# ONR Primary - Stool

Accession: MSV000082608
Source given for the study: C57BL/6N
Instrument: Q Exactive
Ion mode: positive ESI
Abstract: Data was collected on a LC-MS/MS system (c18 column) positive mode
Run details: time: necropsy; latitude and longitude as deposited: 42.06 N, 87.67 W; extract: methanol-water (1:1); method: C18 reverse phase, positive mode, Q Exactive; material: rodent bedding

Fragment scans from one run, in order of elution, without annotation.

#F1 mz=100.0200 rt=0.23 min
[82.0138]=100.0
[58.9982]=93.9
[77.0085]=82.4
[95.0189]=16.5
[59.9408]=14.9
[58.9537]=8.5
[59.9990]=6.7
[58.9330]=5.9
[83.0144]=5.6
[78.0092]=5.3
[57.9352]=3.9
[59.9306]=2.7

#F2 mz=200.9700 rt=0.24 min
[190.9885]=100.0
[162.9934]=25.5
[200.9713]=21.5
[134.9986]=19.2
[173.0407]=17.7
[84.9597]=14.6
[153.0096]=10.3
[191.0508]=10.0
[191.9895]=10.0
[172.9781]=9.5
[98.9752]=8.2
[116.9865]=6.2
[129.0505]=5.7
[118.0346]=4.9
[130.0347]=4.6
[73.0284]=3.9
[181.9881]=2.9
[136.0455]=2.9
[156.0138]=2.8
[97.0284]=2.7
[158.9959]=2.6
[145.0459]=2.6

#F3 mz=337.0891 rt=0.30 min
[217.0193]=100.0
[337.0882]=43.9
[229.0191]=34.1
[145.0345]=23.2
[235.0296]=21.8
[157.0346]=20.3
[173.0294]=19.7
[155.0189]=16.5
[171.0137]=15.1
[247.0295]=14.7
[70.0654]=14.5
[218.0212]=11.2
[199.0081]=10.9
[189.0243]=9.1
[185.0293]=8.1
[127.0235]=6.6
[183.0129]=5.7
[175.1194]=5.3
[230.0205]=4.4
[201.0232]=4.2
[112.0867]=4.2
[114.1022]=3.7

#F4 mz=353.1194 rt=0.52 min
[353.1211]=100.0
[156.0653]=38.3
[249.0766]=11.5
[190.1426]=7.3
[231.2158]=6.4
[191.9056]=6.4
[334.1885]=6.1
[112.9759]=5.8
[67.9419]=4.7

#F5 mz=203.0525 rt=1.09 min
[203.0524]=100.0
[147.0439]=44.6
[107.0841]=3.6
[114.9080]=3.2

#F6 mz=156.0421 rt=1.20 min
[113.9637]=100.0
[72.9374]=72.4
[156.0421]=54.3
[131.9743]=38.5
[90.9477]=23.7
[115.9640]=12.1
[140.0469]=10.6
[74.0968]=8.3
[130.0630]=6.9
[114.9660]=5.4
[132.9755]=5.4
[133.9743]=4.8
[95.0490]=4.5
[73.9377]=4.3
[123.0441]=3.0
[56.9652]=2.8
[108.9582]=2.4

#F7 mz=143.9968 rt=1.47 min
[84.9598]=100.0
[122.0192]=48.0
[120.0236]=27.5
[102.9702]=21.7
[97.0076]=9.6
[120.9809]=7.4
[85.0285]=5.4
[121.9662]=3.8
[56.9652]=3.1
[78.9971]=2.9

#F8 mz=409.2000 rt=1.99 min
[177.0543]=100.0
[343.1643]=32.5
[145.0282]=11.2
[167.1178]=5.6
[259.2320]=5.1
[110.0802]=4.6
[72.0811]=4.4

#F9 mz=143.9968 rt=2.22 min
[84.9598]=100.0
[122.0192]=66.3
[120.0235]=41.0
[102.9702]=18.0
[97.0076]=16.6
[120.9806]=6.8
[121.9661]=5.7
[85.0287]=4.2
[117.0336]=3.8
[78.9973]=3.1
[89.0390]=3.1
[56.9653]=2.8
[121.0274]=2.7

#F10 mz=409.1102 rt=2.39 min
[409.1099]=100.0
[293.0808]=4.2
[185.0419]=3.3
[247.0577]=2.5
[172.8052]=2.3
[379.1311]=2.3
[392.1483]=2.3
[340.1487]=2.3
[340.8080]=2.2
[96.9559]=2.0

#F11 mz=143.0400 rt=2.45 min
[120.0235]=100.0
[84.9597]=78.6
[97.0075]=23.5
[102.9703]=13.9
[102.0129]=9.2
[120.9807]=4.8
[78.9972]=4.5
[79.0179]=3.6

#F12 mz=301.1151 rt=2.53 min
[301.1139]=100.0
[257.0814]=6.9
[124.9532]=2.8
[94.0874]=2.7
[65.0882]=2.6
[85.0867]=2.6
[51.0483]=2.3

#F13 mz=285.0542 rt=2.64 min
[239.0227]=100.0
[257.0333]=44.3
[97.0648]=34.0
[267.1957]=20.0
[147.0442]=14.5
[56.9654]=13.6
[221.0130]=9.9
[239.0457]=3.4
[71.0495]=3.2
[257.0582]=2.5
[155.0092]=2.3
[172.9730]=2.2
[141.1625]=2.1

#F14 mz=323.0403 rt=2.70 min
[239.0226]=100.0
[257.0328]=50.9
[295.0580]=29.8
[249.0545]=20.1
[277.0496]=17.2
[56.9652]=10.5
[267.0640]=10.3
[221.0588]=10.0
[221.0126]=8.5
[131.0018]=7.4
[177.0548]=7.1
[305.0435]=7.1
[279.0649]=6.4
[240.0267]=5.7
[149.0123]=5.3
[147.0435]=3.0
[239.0713]=2.7
[313.0589]=2.6
[177.0073]=2.0

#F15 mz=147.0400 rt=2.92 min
[119.0491]=100.0
[147.0440]=82.7
[91.0542]=37.6
[120.0524]=5.3
[124.0148]=5.1
[123.9639]=4.5
[130.0285]=4.0
[128.9512]=3.6
[97.0074]=2.7
[119.0854]=2.5

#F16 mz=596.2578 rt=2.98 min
[140.0682]=100.0
[151.0388]=17.2
[121.0284]=15.5
[74.0968]=5.5
[269.8522]=4.6
[280.1837]=4.4
[333.1133]=4.3
[81.0922]=3.9

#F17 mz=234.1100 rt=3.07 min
[162.1277]=100.0
[190.1225]=95.7
[234.1125]=33.9
[133.0523]=5.2
[174.0671]=5.1
[147.0675]=4.9
[191.1262]=4.1
[119.0732]=3.8
[210.9510]=3.3
[160.8656]=3.0

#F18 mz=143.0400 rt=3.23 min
[120.0235]=100.0
[84.9598]=73.2
[97.0076]=26.6
[79.0180]=13.8
[102.9704]=13.1
[88.0233]=7.5
[60.9580]=7.1
[78.9972]=5.8
[102.0130]=5.4
[120.9805]=3.8
[56.9652]=3.1

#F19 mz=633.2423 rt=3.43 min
[287.1365]=100.0
[633.2410]=23.5
[481.1957]=13.8
[288.1378]=6.0
[403.7334]=4.5
[497.5585]=3.9
[213.1532]=3.6
[497.8001]=3.5
[384.9951]=3.5

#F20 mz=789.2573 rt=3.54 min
[331.0807]=100.0
[97.0288]=22.2
[177.0543]=12.2
[151.0382]=10.8
[451.1556]=7.4
[104.0284]=5.3

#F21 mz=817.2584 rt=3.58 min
[177.0546]=100.0
[163.0388]=17.4
[145.0281]=17.1
[205.0468]=10.1
[178.0570]=9.3
[465.5230]=5.6
[321.0962]=5.4
[562.3324]=4.7
[184.9193]=4.4
[77.0995]=4.0
[147.0433]=3.9
[112.1105]=3.8

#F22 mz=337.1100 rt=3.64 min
[337.1071]=100.0
[277.0857]=84.3
[294.0883]=63.8
[305.0800]=50.9
[309.1108]=34.7
[249.0912]=29.7
[281.1163]=29.0
[177.0548]=14.6
[233.0943]=11.0
[250.0966]=10.0
[231.0795]=9.8
[322.0814]=9.2
[171.0276]=7.8
[147.0436]=7.5
[323.9330]=7.2
[251.0682]=6.6

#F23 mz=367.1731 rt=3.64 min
[367.1722]=100.0
[177.0543]=12.8
[163.0383]=6.7
[91.9096]=6.1
[313.6932]=5.7
[79.9245]=4.9
[64.0118]=4.5

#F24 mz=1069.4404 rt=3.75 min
[433.1730]=100.0
[659.2578]=38.2
[434.1753]=13.3
[463.1829]=3.7
[660.2554]=3.5
[461.1651]=3.2
[737.5549]=2.3

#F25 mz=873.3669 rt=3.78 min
[433.1731]=100.0
[463.1834]=78.5
[434.1758]=13.3
[464.1862]=11.7

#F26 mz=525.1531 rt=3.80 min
[497.1586]=100.0
[525.1542]=48.9
[515.1702]=44.1
[464.1245]=19.0
[446.1145]=16.8
[498.1626]=16.7
[479.1514]=13.2
[516.1691]=4.8
[322.0934]=4.4
[482.1316]=4.4
[235.0153]=4.0
[518.1873]=3.8
[319.0877]=3.7
[100.0119]=3.3
[169.1412]=2.9

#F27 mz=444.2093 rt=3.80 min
[178.0580]=100.0
[177.0546]=91.2
[179.0599]=65.0
[145.0284]=30.9
[267.1602]=25.1
[146.0317]=23.6
[266.1578]=23.6
[265.1540]=16.9
[147.0338]=10.6
[180.0623]=7.6
[249.1304]=4.2
[250.1338]=3.8
[268.1625]=3.6
[117.0332]=3.4
[89.1074]=3.1
[72.0812]=3.0
[248.1275]=2.2

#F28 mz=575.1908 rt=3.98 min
[137.0596]=100.0
[221.0822]=30.3
[311.1273]=29.9
[147.0447]=20.8
[545.6366]=6.9

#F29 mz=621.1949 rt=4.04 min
[621.1942]=100.0
[177.0546]=45.2
[145.0282]=22.1
[424.1125]=21.0
[137.0597]=18.0
[147.0435]=17.8
[215.0682]=6.9
[368.1188]=6.2
[193.0492]=6.1
[314.0769]=6.1
[373.0493]=4.5
[393.2062]=4.5
[367.1199]=4.5
[148.0474]=4.4
[445.1925]=4.2
[175.0369]=3.7
[50.0431]=2.9

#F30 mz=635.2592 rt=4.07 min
[147.0440]=100.0
[371.1112]=20.1
[177.0542]=11.4
[181.0503]=7.3
[489.7634]=4.0
[91.9148]=3.2
[338.2755]=3.2

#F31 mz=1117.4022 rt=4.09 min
[177.0545]=100.0
[265.1543]=22.2
[145.0284]=16.7
[441.2007]=10.9
[178.0580]=4.4
[248.1291]=2.2

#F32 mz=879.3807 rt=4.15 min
[177.0545]=100.0
[323.0910]=28.8
[439.1873]=21.5
[145.0283]=20.1
[411.1922]=7.6
[178.0579]=4.3
[291.0634]=3.9
[870.5014]=2.9
[248.1294]=2.5
[616.5349]=2.5
[457.5293]=2.4
[485.9203]=2.4
[201.0547]=2.1
[353.1652]=2.1
[193.8910]=2.0
[117.0336]=2.0

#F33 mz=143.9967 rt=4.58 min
[122.0191]=100.0
[84.9597]=78.9
[79.0180]=49.4
[120.0235]=34.7
[121.9661]=31.3
[88.0231]=21.6
[97.0076]=17.3
[102.9701]=14.7
[70.0128]=7.9
[56.9652]=6.4
[120.9808]=6.0
[62.9295]=5.8
[60.9581]=4.8
[128.0620]=4.4
[78.9972]=4.2
[103.9556]=3.4

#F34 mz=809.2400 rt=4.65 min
[147.0440]=100.0
[221.0808]=29.3
[323.0903]=26.3
[119.0493]=10.4
[120.0573]=3.6
[148.0483]=2.9
[291.0644]=2.2
[769.2463]=2.2
[159.0806]=2.1

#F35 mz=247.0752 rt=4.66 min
[201.0432]=100.0
[219.0544]=42.3
[229.1219]=22.4
[56.9652]=13.5
[124.0869]=12.8
[183.0325]=12.3
[187.0750]=7.0
[135.0440]=6.3
[225.0430]=5.6
[224.0594]=4.2
[143.0858]=3.8
[121.1361]=3.3
[199.2019]=3.0
[215.0700]=3.0
[81.8817]=2.5

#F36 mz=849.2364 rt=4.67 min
[147.0439]=100.0
[221.0808]=75.4
[243.0626]=16.7
[261.0732]=4.3
[849.2249]=3.7
[490.6761]=3.6
[674.6100]=2.8
[119.0489]=2.8
[261.2137]=2.5
[334.7202]=2.5
[222.0824]=2.3
[77.8934]=2.1
[78.9101]=2.1

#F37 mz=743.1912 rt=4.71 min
[147.0440]=100.0
[299.0554]=12.9
[331.0818]=12.6
[119.0493]=12.3
[221.0808]=10.2
[329.0659]=8.5
[148.0479]=3.8
[477.1157]=3.3
[377.1500]=2.7
[118.1229]=2.6
[230.8864]=2.5
[73.8975]=2.2
[59.9587]=2.1
[119.0846]=2.0

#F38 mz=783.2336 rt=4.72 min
[205.0471]=100.0
[413.1200]=21.0
[437.1212]=16.9
[147.0439]=14.8
[221.0804]=12.0
[493.3390]=4.2
[720.4092]=4.0
[123.0974]=3.8
[230.0549]=3.7
[395.1127]=3.4
[560.8436]=3.4
[301.7451]=3.1
[294.0845]=2.9
[72.9767]=2.6

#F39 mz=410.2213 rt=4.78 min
[369.1943]=100.0
[387.2058]=84.4
[229.0746]=39.6
[147.0438]=32.6
[163.0387]=21.0
[351.1838]=13.6
[388.2054]=11.3
[370.1992]=10.9
[269.1061]=10.3
[247.0848]=6.6
[257.0701]=4.9
[107.0492]=4.8
[333.1757]=4.7
[258.0771]=4.1
[410.2176]=3.1
[110.8958]=2.7
[50.0743]=2.3

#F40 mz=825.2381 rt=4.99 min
[147.0440]=100.0
[349.0704]=88.8
[221.0806]=71.6
[696.9345]=8.4
[822.1547]=8.1
[719.9048]=7.9
[424.3152]=7.4
[119.0492]=7.4
[80.0148]=5.9
[59.9331]=5.1

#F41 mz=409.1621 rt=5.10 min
[409.1630]=100.0
[269.1353]=1.7

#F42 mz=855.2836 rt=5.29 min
[131.0492]=100.0
[147.0439]=44.7
[207.0653]=23.0
[163.0746]=12.6
[161.0603]=10.3
[775.3457]=7.7
[175.0370]=7.5
[103.0540]=6.5
[306.8755]=6.3
[172.1869]=5.9
[192.7968]=5.6
[185.9131]=5.1
[77.9862]=4.8

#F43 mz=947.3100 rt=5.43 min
[161.0597]=100.0
[147.0437]=49.6
[133.0651]=31.7
[207.0652]=31.5
[193.0857]=26.9
[105.0700]=22.4
[205.0467]=20.8
[191.0697]=15.1
[162.0634]=5.6
[189.0528]=5.3
[215.0680]=4.7
[157.1266]=4.3
[338.3286]=4.2
[177.0550]=3.9

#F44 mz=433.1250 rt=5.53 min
[176.0833]=100.0
[351.1844]=32.3
[190.0622]=31.2
[369.1951]=29.5
[191.1073]=11.8
[175.0751]=11.6
[187.0760]=8.6
[333.1692]=6.5
[269.7415]=6.2
[159.0811]=5.8
[177.0859]=5.7
[247.0963]=5.6
[126.0616]=4.7
[71.0349]=4.4

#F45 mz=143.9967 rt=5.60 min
[121.9661]=100.0
[79.0180]=99.0
[122.0191]=77.1
[84.9597]=60.2
[88.0231]=50.5
[62.9294]=18.2
[70.0128]=17.2
[120.0237]=15.5
[102.9702]=14.2
[97.0076]=11.0
[56.9652]=10.7
[103.9554]=9.9
[120.9649]=7.0
[60.9580]=7.0
[120.9805]=2.0

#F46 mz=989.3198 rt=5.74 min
[161.0594]=100.0
[147.0439]=40.6
[133.0645]=40.0
[207.0648]=31.9
[105.0699]=28.1
[175.0368]=10.6
[205.0468]=10.3
[189.0527]=10.2
[193.0855]=8.7
[275.1370]=8.0
[207.2594]=7.9
[212.2328]=7.5
[196.0045]=7.4
[139.1420]=7.1
[184.9272]=6.9
[265.9386]=6.6
[104.1404]=6.1
[57.0821]=6.1
[57.0202]=5.8
[65.0333]=5.6

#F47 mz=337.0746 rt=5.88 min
[337.0740]=100.0
[69.0701]=3.4
[63.9108]=2.4

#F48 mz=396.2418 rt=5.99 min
[355.2162]=100.0
[373.2262]=67.5
[337.2022]=21.2
[356.2197]=7.9
[396.2429]=5.4
[181.9782]=4.6
[139.1338]=4.5
[199.0688]=4.4

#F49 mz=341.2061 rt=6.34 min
[341.2060]=100.0
[62.9821]=24.8
[323.1953]=23.6
[338.0236]=2.1
[281.2313]=2.0

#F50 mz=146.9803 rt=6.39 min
[123.9643]=100.0
[119.0491]=43.8
[124.0147]=19.2
[64.9275]=19.0
[91.0542]=16.2
[105.9536]=6.6
[146.9796]=6.5
[105.0702]=2.4

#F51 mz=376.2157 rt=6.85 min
[353.2000]=100.0
[335.1893]=63.3
[253.1103]=15.7
[354.2046]=7.0
[336.1918]=6.1
[239.0945]=6.1
[269.1052]=4.8
[371.2130]=4.6
[376.2109]=4.3
[259.1199]=4.2
[323.1869]=3.7
[271.1203]=3.5
[350.9748]=3.4
[325.0765]=3.1
[166.2102]=2.9
[70.9856]=2.8

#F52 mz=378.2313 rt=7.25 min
[355.2150]=100.0
[337.2045]=57.4
[213.0800]=25.3
[231.0903]=10.8
[229.0754]=10.2
[241.7777]=8.0
[356.2156]=7.2
[335.3005]=6.9
[298.9022]=6.2
[56.9824]=4.7

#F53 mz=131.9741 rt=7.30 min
[88.0042]=100.0
[89.0019]=57.8
[97.0095]=50.8
[98.0071]=34.9
[90.9032]=25.7
[87.0039]=20.1
[115.9641]=17.9
[72.9374]=15.9
[113.9637]=14.5
[117.9593]=8.8
[131.9743]=8.6
[90.9477]=4.5
[91.0542]=3.5
[99.0131]=3.0
[116.9718]=2.7
[108.9584]=2.2
[106.0143]=2.2
[78.9993]=2.1

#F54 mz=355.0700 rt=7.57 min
[91.0574]=100.0
[285.0089]=54.1
[355.0702]=28.1
[73.0471]=26.4
[95.0158]=20.3
[93.0367]=18.1
[79.0211]=11.7
[117.0729]=7.3
[75.0264]=6.1
[268.9771]=6.0
[61.0108]=5.2
[331.3016]=5.0
[131.0887]=4.0
[286.0083]=3.6
[114.0122]=3.4
[245.0941]=3.1
[169.0300]=3.1
[77.0054]=2.9
[62.9900]=2.7

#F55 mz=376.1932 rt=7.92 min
[335.1665]=100.0
[333.1503]=19.0
[336.1696]=12.3
[331.1357]=3.5
[335.2076]=3.4
[292.1031]=2.8
[255.0677]=2.7
[146.1792]=2.2
[194.8980]=2.2
[87.8937]=2.1
[79.9024]=2.1

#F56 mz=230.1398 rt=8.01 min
[230.1411]=100.0
[148.0870]=13.1

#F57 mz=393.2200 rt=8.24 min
[329.1770]=100.0
[347.1887]=36.9
[309.1517]=31.3
[327.1608]=11.1
[325.1458]=9.7
[307.1339]=8.9
[330.1789]=8.5
[311.1656]=6.9
[301.1747]=5.6
[96.0855]=5.1

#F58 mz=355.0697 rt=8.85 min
[91.0573]=100.0
[285.0092]=46.3
[355.0695]=39.0
[73.0471]=33.1
[95.0159]=26.4
[93.0366]=19.7
[131.0885]=16.1
[79.0211]=16.0
[117.0733]=14.6
[268.9789]=13.9
[61.0110]=5.3
[77.0057]=5.3
[303.0204]=5.2
[75.0263]=4.6
[103.0758]=4.3
[331.3033]=4.1
[71.0861]=3.3
[313.2899]=3.0
[286.0092]=2.8
[113.9632]=2.4
[344.3454]=2.3
[308.9013]=2.3

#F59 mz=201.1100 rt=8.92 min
[160.0866]=100.0
[119.9571]=89.1
[58.0587]=53.4

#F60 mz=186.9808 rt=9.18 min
[88.0215]=100.0
[122.9644]=50.3
[121.9664]=36.4
[160.0881]=7.4
[169.8463]=6.6

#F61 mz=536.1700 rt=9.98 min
[299.0613]=100.0
[167.0555]=42.8
[91.0574]=24.6
[149.0449]=16.7
[344.9765]=12.5
[300.0616]=12.1
[73.0471]=10.7
[281.0506]=10.5
[415.0363]=9.2
[239.0948]=8.8
[359.0284]=7.4
[283.0301]=5.8
[225.0431]=5.4
[223.0637]=4.9
[221.0849]=2.8
[168.0561]=2.0

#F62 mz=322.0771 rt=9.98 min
[299.0612]=100.0
[283.0302]=15.6
[300.0619]=15.1
[281.0505]=11.1
[176.9576]=2.6
[268.0031]=2.4

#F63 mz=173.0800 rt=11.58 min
[173.0792]=100.0
[61.9654]=5.6
[78.0220]=5.0

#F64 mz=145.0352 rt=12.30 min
[122.0192]=100.0
[121.9662]=34.7
[84.9598]=21.3
[97.0076]=10.3
[62.9295]=5.7
[102.9705]=5.0
[99.0441]=3.6
[103.9554]=3.1
[145.0353]=2.1
[104.0085]=2.0
